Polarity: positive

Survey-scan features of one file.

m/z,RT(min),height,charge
1382.102,10.59,4.1e1,-
1378.598,10.59,3.9e1,-
709.373,10.59,3.2e1,-
263.233,10.59,2.8e1,-
365.633,10.59,2.0e1,-
229.140,10.59,1.8e1,-
471.060,10.59,1.6e1,-
473.057,10.59,1.3e1,-
243.204,10.60,8.0e1,-
1042.435,10.60,6.3e1,2
1353.622,10.60,6.1e1,1
633.237,10.60,5.8e1,-
715.287,10.60,4.9e1,1
569.202,10.60,4.4e1,-
366.637,10.60,3.3e1,-
779.257,10.60,2.3e1,-
729.251,10.60,2.1e1,-
741.229,10.60,2.0e1,-
1002.397,10.60,1.6e1,-
595.251,10.60,7.2e1,-
577.238,10.60,3.7e1,-
358.149,10.60,2.8e1,-
617.241,10.61,2.8e1,-
369.129,10.61,2.5e1,-
269.170,10.61,2.0e1,-
634.251,10.61,1.2e1,-
596.237,10.62,1.9e1,-
468.285,10.63,5.8e1,-
596.251,10.63,2.4e1,-
111.526,10.63,1.9e1,-
111.990,10.63,1.3e1,-
1152.544,10.64,3.8e1,-
128.956,10.64,3.3e1,-
1153.565,10.64,2.8e1,-
139.993,10.65,2.7e1,-
141.963,10.66,4.3e1,-
184.984,10.66,2.4e1,-
112.523,10.66,1.4e1,-
458.243,10.68,4.3e1,-
275.192,10.69,2.8e1,-
104.110,10.71,1.3e1,-
286.112,10.71,2.2e1,-
453.220,10.71,2.1e1,-
520.662,10.72,2.6e1,-
546.748,10.72,2.4e1,1
143.967,10.72,2.2e1,-
500.284,10.72,1.7e1,-
521.298,10.73,5.4e1,-
286.614,10.74,4.3e1,-
130.972,10.77,3.1e1,-
139.990,10.79,3.6e1,-
490.265,10.80,1.4e1,-
158.964,10.81,7.6e1,-
110.023,10.81,3.1e1,-
143.962,10.81,2.1e1,-
139.994,10.82,3.5e1,-
140.999,10.82,2.0e1,-
113.021,10.82,1.4e1,-
110.524,10.82,1.3e1,-
100.515,10.84,3.1e1,-
115.971,10.85,2.3e1,-
130.014,10.85,1.6e1,-
102.021,10.85,1.3e1,-
158.005,10.87,2.8e1,-
101.075,10.87,1.3e1,-
241.883,10.89,1.9e1,-
337.253,10.89,1.3e1,-
1046.458,10.89,1.3e1,-
141.966,10.93,5.0e1,-
113.970,10.93,5.0e1,-
154.996,10.94,1.9e1,-
117.964,10.94,1.4e1,-
559.236,10.94,1.3e1,-
100.513,10.96,2.4e1,-
648.155,10.96,1.9e1,-
351.128,10.97,3.8e1,-
553.395,10.97,2.6e1,-
595.252,10.98,6.2e1,-
353.136,10.98,2.0e1,-
149.134,10.98,1.3e1,-
1016.459,10.99,2.2e1,-
184.984,11.00,2.9e1,-
113.016,11.01,1.6e1,-
494.298,11.02,4.3e1,-
430.876,11.03,2.1e1,-
130.012,11.03,1.6e1,-
158.004,11.04,3.1e1,-
186.958,11.04,2.8e1,-
143.965,11.04,2.6e1,-
111.986,11.05,1.6e1,-
139.991,11.07,3.0e1,-
355.274,11.07,2.0e1,-
696.376,11.07,1.6e1,-
701.339,11.08,3.7e1,-
469.211,11.11,6.9e1,1
469.097,11.11,1.4e1,-
1009.435,11.12,4.7e1,1
559.147,11.12,4.0e1,-
184.984,11.12,2.5e1,-
307.186,11.12,1.5e1,-
